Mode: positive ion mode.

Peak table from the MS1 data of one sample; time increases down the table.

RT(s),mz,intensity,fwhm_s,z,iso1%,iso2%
1094,241.881,2.1e1,5,-,-,-
1095,338.844,1.2e1,8,-,-,-
1095,151.954,8.1e0,5,-,-,-
1095,178.985,5.1e0,5,-,-,-
1095,143.043,6.1e0,5,-,-,-
1095,289.855,5.6e0,3,-,-,-
1095,114.074,4.1e0,5,-,-,-
1095,362.790,3.0e0,4,-,-,-
1096,102.014,8.1e0,3,-,-,-
1096,163.939,7.1e0,4,-,-,-
1096,110.513,3.0e0,5,-,-,-
1096,115.963,2.9e1,5,-,-,-
1096,409.796,1.0e1,4,-,-,-
1096,415.754,6.1e0,6,-,-,-
1097,262.862,1.3e1,6,-,-,-
1097,100.927,6.4e0,5,-,-,-
1097,165.448,6.1e0,5,-,-,-
1097,127.454,4.1e0,4,-,-,-
1097,392.802,3.0e0,5,-,-,-
1097,569.607,2.0e0,6,-,-,-
1097,303.887,2.3e1,4,-,-,-
1097,414.744,1.1e1,4,-,-,-
1097,424.781,3.0e0,3,-,-,-
1098,142.683,8.1e0,5,-,-,-
1098,254.859,7.1e0,4,-,-,-
1098,289.888,4.1e0,2,-,-,-
1098,136.462,4.1e0,4,-,-,-
1098,235.874,1.5e1,3,-,-,-
1098,160.965,5.1e0,9,-,-,-
1099,149.952,1.2e1,6,-,-,-
1101,263.865,3.2e1,5,1,25,-
1101,144.983,1.5e1,2,-,-,-
1102,115.966,2.8e1,8,-,-,-
1102,303.884,1.8e1,2,-,-,-
1102,110.015,1.7e1,4,-,-,-
1102,512.829,9.5e0,5,-,-,-
1102,100.016,2.0e0,5,-,-,-
1102,195.906,4.8e0,4,-,-,-
1103,135.947,1.4e1,4,-,-,-
1103,146.938,1.2e1,6,-,-,-
1103,158.005,1.1e1,7,-,-,-
1103,102.017,6.1e0,5,-,-,-
1103,103.958,4.1e0,5,-,-,-
1103,172.983,2.0e0,4,-,-,-
1103,143.280,2.0e0,5,-,-,-
1104,287.891,3.1e1,4,-,-,-
1104,184.981,1.3e1,4,-,-,-
1104,153.957,7.1e0,6,-,-,-
1105,124.959,7.1e0,2,-,-,-
1105,480.718,7.1e0,9,-,-,-
1105,414.711,3.0e0,3,-,-,-
1105,305.891,8.9e0,3,-,-,-
1105,153.950,5.1e0,3,-,-,-
1106,149.957,1.4e1,5,-,-,-
1106,160.975,6.1e0,3,-,-,-
1106,193.923,1.2e1,4,-,-,-
1106,110.020,9.1e0,3,-,-,-
1107,494.811,3.0e0,3,-,-,-
1108,234.943,9.1e0,3,-,-,-
1108,100.931,7.5e0,5,-,-,-
1108,244.862,6.1e0,3,-,-,-
1108,461.746,3.0e0,4,-,-,-
1108,309.862,2.0e0,4,-,-,-
1109,143.029,3.0e0,5,-,-,-
1109,100.508,5.1e0,4,-,-,-
1110,140.994,1.3e1,3,-,-,-
1110,195.925,6.6e0,5,-,-,-
1110,248.868,4.1e0,3,-,-,-
1110,187.975,3.0e0,5,-,-,-
1110,512.826,1.3e1,7,-,-,-
1110,336.846,4.1e0,7,-,-,-
1111,135.944,1.6e1,6,-,-,-
1111,453.776,1.3e1,5,-,-,-
1111,125.964,8.1e0,5,-,-,-
1111,171.990,3.0e0,3,-,-,-
1112,263.864,2.2e1,7,-,-,-
1112,100.934,1.4e1,8,-,-,-
1112,151.952,4.1e0,4,-,-,-
1114,176.969,4.1e0,3,-,-,-
1114,102.009,3.0e0,4,-,-,-
1115,184.984,1.6e1,8,-,-,-
1115,480.703,4.1e0,4,-,-,-
1115,302.853,3.0e0,3,-,-,-
1115,130.012,3.0e0,4,-,-,-
1116,159.969,2.6e1,5,-,-,-
1116,347.866,2.0e0,3,-,-,-
1116,257.835,2.0e0,4,-,-,-
1117,234.951,4.1e0,5,-,-,-
1117,140.953,9.1e0,3,-,-,-
1117,102.093,2.0e0,4,-,-,-
1118,191.930,3.0e0,4,-,-,-
1118,146.941,1.9e1,6,-,-,-
1119,108.958,4.1e0,6,-,-,-
1119,160.967,4.1e0,3,-,-,-
1120,453.781,1.0e1,6,-,-,-
1120,163.936,1.6e1,7,-,-,-
1120,161.973,3.0e0,4,-,-,-
1121,155.964,8.1e0,3,-,-,-
1122,101.967,8.3e0,4,-,-,-
1122,140.996,7.8e0,6,-,-,-
1122,115.963,6.6e0,3,-,-,-
1123,146.936,1.5e1,6,-,-,-
1123,100.510,3.0e0,4,-,-,-
1124,135.946,2.3e1,13,-,-,-
1125,131.971,7.1e0,3,-,-,-
1125,160.961,4.1e0,3,-,-,-
1125,137.962,8.2e0,5,-,-,-
1126,117.936,3.3e1,18,-,-,-
1126,275.889,6.6e0,3,-,-,-
1126,151.955,3.0e0,2,-,-,-
1127,159.969,2.1e1,8,-,-,-
1128,263.868,1.6e1,5,-,-,-
1128,291.859,6.1e0,5,-,-,-
1128,111.019,5.1e0,5,-,-,-
1128,110.014,2.0e0,4,-,-,-
1128,112.957,9.1e0,3,-,-,-
1128,137.968,4.1e0,11,-,-,-
1129,262.857,1.2e1,5,-,-,-
1129,102.950,2.0e0,4,-,-,-
1129,131.965,5.1e0,4,-,-,-
1129,532.810,2.0e0,5,-,-,-
1130,116.943,3.0e0,7,-,-,-
1130,149.948,5.1e0,6,-,-,-
1132,146.940,2.2e1,7,-,-,-
1132,130.008,4.1e0,6,-,-,-
1132,149.017,2.0e0,3,-,-,-
1133,161.964,3.0e0,5,-,-,-
1133,363.786,9.1e0,5,-,-,-
1133,210.922,3.0e0,4,-,-,-
1134,512.818,7.1e0,6,-,-,-
1134,208.936,5.1e0,6,-,-,-
1134,146.937,2.4e1,3,-,-,-
1134,139.963,2.3e1,11,-,-,-
1134,223.058,3.0e0,5,-,-,-
1135,115.968,8.1e0,6,-,-,-
1135,140.964,6.1e0,3,-,-,-
1135,159.968,1.5e1,4,-,-,-
1135,182.988,1.5e1,5,-,-,-
1135,125.965,6.1e0,6,-,-,-
1135,131.982,3.0e0,4,-,-,-
1136,182.963,1.5e1,5,-,-,-
1136,193.925,5.1e0,3,-,-,-
1136,119.952,3.0e0,4,-,-,-
1137,236.941,6.1e0,2,-,-,-
1137,223.058,3.0e0,5,-,-,-
1138,149.044,5.1e0,5,-,-,-
1138,190.974,3.0e0,4,-,-,-
1139,149.027,6.1e0,5,-,-,-
1139,467.797,3.0e0,5,-,-,-
1140,125.972,3.0e0,5,-,-,-
1141,107.953,2.0e1,9,-,-,-
1141,101.046,3.4e0,6,-,-,-
1142,453.776,1.0e1,3,-,-,-
1142,185.926,2.0e0,5,-,-,-
1142,258.892,1.8e1,7,-,-,-
1142,149.955,5.1e0,5,-,-,-
1143,135.947,3.1e1,12,-,-,-
1143,154.964,1.1e1,6,-,-,-
1144,116.954,5.1e0,3,-,-,-
1144,158.006,5.1e0,3,-,-,-
1144,107.000,3.8e0,6,-,-,-
1144,114.974,1.4e1,4,-,-,-
1146,263.863,1.4e1,5,-,-,-
1146,100.930,1.1e1,6,-,-,-
1146,128.035,6.1e0,2,-,-,-
1147,163.939,2.4e1,8,-,-,-
1147,139.998,5.1e0,6,-,-,-
1149,408.797,1.7e1,3,-,-,-
1149,156.965,1.0e1,3,-,-,-
1149,179.072,6.1e0,4,-,-,-
1150,114.966,1.6e1,7,-,-,-
1150,143.957,2.9e1,4,-,-,-
1150,157.998,4.5e0,3,-,-,-
1151,146.945,1.8e1,5,-,-,-
1152,106.994,6.1e0,5,-,-,-
1152,186.955,3.4e1,9,-,-,-
1153,130.969,3.0e1,16,-,-,-
1153,130.007,3.0e0,5,-,-,-
1153,163.939,1.5e1,6,-,-,-
1154,158.005,9.1e0,4,-,-,-
1155,111.027,6.1e0,4,-,-,-
1156,156.970,9.1e0,4,-,-,-
1157,275.893,3.0e0,5,-,-,-
1157,163.943,2.3e1,6,-,-,-
1158,143.958,3.6e1,11,-,-,-
1158,147.061,3.0e0,4,-,-,-
1158,102.012,2.0e0,6,-,-,-
1159,258.898,9.0e0,4,-,-,-
1159,179.060,4.1e0,4,-,-,-
1160,186.960,3.4e1,8,-,-,-
1160,248.866,2.0e0,4,-,-,-
1161,105.958,4.1e0,3,-,-,-
1162,107.952,1.7e1,8,-,-,-
1162,100.928,8.5e0,5,-,-,-
1162,195.910,1.1e1,4,-,-,-
1163,146.936,1.8e1,6,-,-,-
1163,193.927,4.1e0,6,-,-,-
1163,287.881,3.0e0,4,-,-,-
1164,131.935,4.1e0,5,-,-,-
1164,213.918,4.1e0,6,-,-,-
1165,142.961,2.1e1,5,-,-,-
1165,159.961,1.2e1,5,-,-,-
1165,106.989,3.0e0,4,-,-,-
1166,158.001,6.5e0,4,-,-,-
1166,144.971,6.1e0,4,-,-,-
